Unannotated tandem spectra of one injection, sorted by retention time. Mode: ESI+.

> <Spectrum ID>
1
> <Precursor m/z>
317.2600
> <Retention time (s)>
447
    317.261:100
    298.272:31
    244.173:26
    156.138:25
    230.122:21
    107.085:15
    161.056:14
    315.150:14
    231.172:14
    104.051:14
    246.037:14
    190.125:14
    253.199:14
    259.170:14

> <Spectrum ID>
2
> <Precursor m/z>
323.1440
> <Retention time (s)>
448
    323.147:100
    219.176:18
    277.212:15
    251.129:14
    305.213:14
    233.154:14
    247.935:14
    105.068:14
    321.206:13
    260.203:11
    321.172:11
    95.089:10
    147.113:10
    171.095:10

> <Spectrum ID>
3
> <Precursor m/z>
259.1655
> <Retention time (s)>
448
    259.164:100
    203.109:19
    243.176:15
    199.110:14
    97.100:14
    195.081:14
    225.153:14
    99.989:14
    242.045:14
    226.116:13
    175.992:13
    190.992:13
    257.267:13
    241.270:12

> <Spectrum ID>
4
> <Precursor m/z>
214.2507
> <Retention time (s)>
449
    214.252:100
    201.089:19
    174.989:10
    194.004:10
    192.118:10
    147.113:9
    169.050:9
    212.081:8
    172.091:7
    212.150:6
    109.101:6
    173.121:6
    175.995:6
    136.884:6

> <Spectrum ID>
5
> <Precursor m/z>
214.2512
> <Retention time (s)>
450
    214.253:100
    139.013:11
    122.022:9
    189.997:9
    128.982:9
    181.017:9
    159.998:8
    143.992:8
    174.906:8
    193.010:7
    155.060:7
    183.088:7
    204.931:7
    159.073:6

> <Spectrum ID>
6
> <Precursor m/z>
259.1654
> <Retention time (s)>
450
    259.167:100
    247.119:44
    238.114:37
    257.147:37
    147.026:26
    168.001:26
    158.965:25
    220.939:25
    175.046:25
    142.076:24
    156.038:24
    205.165:24
    141.091:23
    257.252:23

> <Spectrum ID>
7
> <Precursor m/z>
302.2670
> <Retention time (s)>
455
    302.269:100
    300.290:39
    242.248:31
    166.988:17
    123.124:15
    134.083:15
    252.234:15
    279.869:14
    193.085:14
    261.149:14
    160.119:14
    165.150:14
    189.068:14
    199.163:14

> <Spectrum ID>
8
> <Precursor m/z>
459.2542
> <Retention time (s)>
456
    459.254:100
    172.113:10
    227.108:10
    184.953:8
    381.455:8
    448.505:8
    269.232:7
    173.071:7
    456.264:7
    435.160:7
    358.165:7
    393.889:7
    423.888:7
    200.159:6

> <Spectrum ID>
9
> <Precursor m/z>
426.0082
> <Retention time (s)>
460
    213.036:100
    228.060:89
    426.009:70
    172.116:29
    229.065:22
    256.150:16
    259.056:16
    423.307:16
    413.483:14
    296.123:14
    267.943:14
    379.960:14
    166.986:14
    201.050:13

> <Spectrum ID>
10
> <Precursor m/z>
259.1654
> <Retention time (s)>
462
    259.166:100
    117.070:15
    238.121:11
    221.060:10
    156.036:9
    156.138:8
    205.079:8
    248.108:8
    189.011:8
    243.182:8
    141.074:7
    214.916:7
    131.002:7
    197.085:7

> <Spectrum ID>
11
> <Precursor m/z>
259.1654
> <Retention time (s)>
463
    259.166:100
    156.138:8
    160.087:8
    223.208:8
    201.163:7
    225.165:7
    116.056:7
    146.094:7
    220.132:7
    99.083:7
    181.133:7
    212.235:7
    213.114:7
    93.070:7

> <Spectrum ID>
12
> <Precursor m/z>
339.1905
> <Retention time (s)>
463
    339.192:100
    337.190:15
    337.102:13
    195.075:12
    146.060:12
    306.013:12
    337.237:12
    176.976:12
    304.146:12
    101.956:11
    104.946:11
    197.113:11
    337.055:11
    265.075:11

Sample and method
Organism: Actinomyces meyeri
MS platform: maXis
Material: biofilm extract
Title: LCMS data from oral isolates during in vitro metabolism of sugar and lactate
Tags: oral bacteria
Accession: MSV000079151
